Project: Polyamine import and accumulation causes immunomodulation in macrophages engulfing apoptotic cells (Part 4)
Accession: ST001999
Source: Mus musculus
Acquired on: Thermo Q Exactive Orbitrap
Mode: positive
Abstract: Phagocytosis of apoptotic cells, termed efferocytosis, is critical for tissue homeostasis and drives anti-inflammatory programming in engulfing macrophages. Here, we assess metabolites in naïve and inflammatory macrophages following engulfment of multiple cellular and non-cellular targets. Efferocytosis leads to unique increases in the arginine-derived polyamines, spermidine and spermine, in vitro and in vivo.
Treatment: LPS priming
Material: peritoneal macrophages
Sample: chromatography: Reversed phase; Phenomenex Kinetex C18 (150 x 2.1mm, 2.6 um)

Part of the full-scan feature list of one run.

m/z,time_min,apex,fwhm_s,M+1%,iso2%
132.531,1.86,4.0e6,9,-,-
109.522,1.87,1.9e6,3,-,-
83.061,1.89,2.0e8,2,-,-
183.078,1.89,5.6e6,3,6,-
121.065,1.89,2.8e6,4,8,-
83.061,1.91,2.1e8,4,5,-
244.190,1.91,4.4e6,2,13,-
226.180,1.91,2.4e6,2,13,-
84.064,1.92,1.1e7,4,-,-
74.097,1.92,9.6e6,1,-,-
84.058,1.92,1.7e6,13,-,-
97.076,1.92,1.7e6,10,-,-
101.071,1.93,2.5e6,13,-,-
520.339,1.93,2.9e6,3,31,-
214.180,1.96,2.3e6,2,13,-
703.573,1.96,1.5e6,8,45,-
83.061,1.96,1.8e8,3,-,-
228.195,2.00,4.1e6,3,13,1
83.061,2.01,5.7e7,2,-,-
140.082,2.10,7.3e6,2,-,-
100.063,2.10,2.9e6,3,-,-
81.045,2.11,1.6e6,1,-,-
85.040,2.11,3.0e6,2,-,-
84.064,2.11,2.0e6,2,-,-
83.061,2.14,4.2e7,4,-,-
85.040,2.15,3.7e6,3,-,-
81.045,2.16,5.1e6,3,-,-
140.082,2.18,1.3e7,16,6,-
81.045,2.18,6.7e6,4,-,-
85.040,2.18,5.2e6,4,-,-
84.064,2.18,2.6e6,2,-,-
76.040,2.18,2.1e6,4,-,-
71.061,2.18,1.9e6,3,-,-
72.069,2.18,1.8e6,7,-,-
117.066,2.18,1.6e6,17,-,-
81.045,2.20,6.7e6,2,-,-
83.061,2.21,5.3e7,4,-,-
179.092,2.23,3.1e6,13,-,-
84.064,2.25,2.9e6,3,-,-
99.056,2.25,2.5e6,6,-,-
100.063,2.25,1.2e7,10,-,-
72.069,2.25,2.1e6,5,-,-
76.040,2.26,2.6e6,5,2,-
84.064,2.26,2.4e6,1,-,-
101.071,2.28,1.9e6,7,-,-
81.045,2.29,9.5e6,6,-,-
113.071,2.29,7.7e6,32,-,-
85.040,2.29,6.8e6,5,-,-
99.056,2.29,3.4e6,2,4,-
71.061,2.29,1.9e6,8,3,-
74.097,2.29,1.6e6,11,-,-
83.061,2.30,6.1e7,2,5,-
100.063,2.30,1.1e7,5,-,-
72.069,2.30,2.4e6,11,-,-
338.341,2.30,2.1e6,5,24,-
85.040,2.31,6.4e6,2,-,-
83.061,2.33,3.8e7,3,-,-
76.040,2.33,2.1e6,2,-,-
83.061,2.34,5.0e7,1,-,-
85.040,2.34,6.1e6,3,-,-
81.045,2.36,9.4e6,4,-,-
99.056,2.36,3.4e6,3,-,-
84.064,2.36,2.5e6,2,-,-
71.061,2.36,1.6e6,3,-,-
99.056,2.40,3.3e6,4,4,-
83.061,2.40,2.9e7,2,-,-
85.040,2.40,5.3e6,2,-,-
83.061,2.42,4.5e7,1,6,-
83.061,2.43,5.4e7,3,5,-
71.061,2.43,1.7e6,4,-,-
100.063,2.45,1.1e7,4,-,-
85.040,2.45,6.3e6,3,-,-
72.069,2.45,2.3e6,2,-,-
84.064,2.45,2.0e6,2,-,-
81.045,2.48,6.5e6,2,-,-
83.061,2.49,4.3e7,1,-,-
81.045,2.52,6.8e6,1,-,-
85.040,2.52,4.2e6,1,-,-
83.061,2.53,4.4e7,2,3,-
100.063,2.53,1.3e7,2,4,-
140.082,2.53,1.1e7,13,-,-
81.045,2.53,1.1e7,6,-,-
85.040,2.53,7.5e6,3,-,-
72.069,2.54,2.6e6,5,-,-
83.061,2.55,4.0e7,4,4,-
100.063,2.55,9.5e6,2,-,-
85.040,2.56,4.2e6,2,-,-
101.071,2.58,1.8e6,8,-,-
85.040,2.61,3.6e6,1,-,-
100.063,2.61,1.1e7,4,-,-
81.045,2.61,8.4e6,4,-,-
85.040,2.63,6.4e6,5,-,-
72.069,2.66,1.8e6,4,-,-
83.061,2.69,4.6e7,1,-,-
85.040,2.71,5.0e6,4,-,-
81.045,2.71,7.1e6,2,-,-
99.056,2.71,3.2e6,7,4,-
76.040,2.71,1.7e6,3,-,-
140.082,2.75,7.7e6,12,-,-
99.056,2.75,2.9e6,6,-,-
85.040,2.76,5.3e6,4,-,-
100.063,2.77,8.3e6,2,-,-
83.061,2.80,4.2e7,4,5,-
282.278,2.81,1.2e7,3,20,2
81.045,2.81,8.4e6,8,-,-
72.069,2.82,1.9e6,7,-,-
85.040,2.83,3.8e6,1,-,-
83.061,2.84,3.3e7,3,-,-
83.061,2.89,4.6e7,2,3,-
100.063,2.89,1.0e7,8,-,-
81.045,2.89,9.7e6,5,-,-
85.040,2.89,5.6e6,3,-,-
99.056,2.89,3.7e6,4,4,-
101.071,2.89,1.7e6,3,-,-
124.087,2.90,8.5e6,45,-,-
72.069,2.90,2.2e6,4,-,-
99.056,2.94,4.2e6,4,4,-
83.061,2.94,3.9e7,2,6,-
100.063,2.94,1.3e7,6,4,-
81.045,2.94,9.4e6,2,-,-
85.040,2.94,7.1e6,4,-,-
72.069,2.94,2.8e6,2,-,-
71.061,2.94,1.5e6,2,-,-
83.061,2.96,5.0e7,3,5,-
76.040,2.96,1.7e6,2,-,-
83.061,2.97,3.5e7,2,-,-
85.040,2.97,5.7e6,2,-,-
71.061,2.99,1.7e6,4,-,-
81.045,2.99,1.0e7,7,-,-
140.082,2.99,9.8e6,12,-,-
99.056,3.00,3.2e6,2,-,-
72.069,3.00,2.3e6,4,-,-
101.071,3.01,2.0e6,8,-,-
72.069,3.02,1.9e6,2,-,-
99.056,3.03,3.9e6,4,-,-
100.063,3.07,1.2e7,5,4,-
81.045,3.07,1.1e7,4,-,-
99.056,3.07,5.0e6,3,5,-
72.069,3.07,2.5e6,3,-,-
83.061,3.07,4.0e7,4,5,-
85.040,3.07,6.9e6,1,-,-
89.069,3.08,1.5e6,3,4,-
83.061,3.09,3.7e7,1,5,-
81.045,3.09,9.4e6,1,-,-
85.040,3.11,6.4e6,2,-,-
72.069,3.11,2.2e6,5,-,-
99.056,3.16,3.7e6,2,-,-
83.061,3.17,4.1e7,2,-,-
85.040,3.17,7.6e6,1,-,-
83.061,3.19,4.0e7,2,-,-
71.061,3.21,1.7e6,3,-,-
81.045,3.22,1.6e7,4,5,-
100.063,3.22,1.5e7,6,4,-
113.071,3.22,1.0e7,5,5,-
99.056,3.22,7.0e6,4,4,-
76.040,3.22,3.5e6,2,2,-
101.071,3.22,2.5e6,12,-,-
84.064,3.22,2.2e6,4,-,-
84.064,3.24,1.9e6,1,-,-
72.069,3.25,2.3e6,3,-,-
71.061,3.25,1.8e6,5,-,-
83.061,3.27,5.0e7,2,-,-
81.045,3.28,1.2e7,2,-,-
85.040,3.28,7.7e6,3,-,-
84.064,3.28,2.4e6,4,-,-
105.043,3.28,2.4e6,2,-,-
81.045,3.31,1.8e7,3,-,-
72.069,3.31,3.8e6,2,-,-
83.061,3.31,6.1e7,3,5,-
101.071,3.32,2.5e6,12,-,-
83.061,3.32,5.5e7,1,6,-
85.040,3.32,9.8e6,3,-,-
72.069,3.32,4.1e6,3,-,-
124.087,3.33,1.4e7,18,6,-
163.098,3.33,1.8e6,9,-,-
71.061,3.35,2.2e6,3,-,-
124.087,3.36,1.3e7,1,-,-
83.061,3.37,5.9e7,2,5,-
100.063,3.37,1.6e7,3,-,-
99.056,3.37,6.8e6,5,3,-
76.040,3.37,2.0e6,1,-,-
81.045,3.37,1.6e7,3,-,-
76.040,3.40,1.5e6,3,-,-
85.040,3.42,1.2e7,3,-,-
99.056,3.42,7.9e6,4,-,-
83.061,3.43,5.4e7,4,5,-
72.069,3.43,4.1e6,1,-,-
105.043,3.44,2.1e6,2,-,-
72.069,3.45,3.6e6,2,-,-
83.061,3.46,4.8e7,2,-,-
81.045,3.46,1.8e7,3,-,-
76.040,3.46,2.7e6,4,-,-
99.056,3.48,6.8e6,3,-,-
83.061,3.50,6.4e7,1,5,-
81.045,3.50,1.8e7,3,-,-
99.056,3.50,7.7e6,3,4,-
101.071,3.50,2.7e6,15,-,-
71.061,3.50,2.2e6,4,-,-
100.063,3.53,1.8e7,4,4,-
99.056,3.53,8.5e6,1,-,-
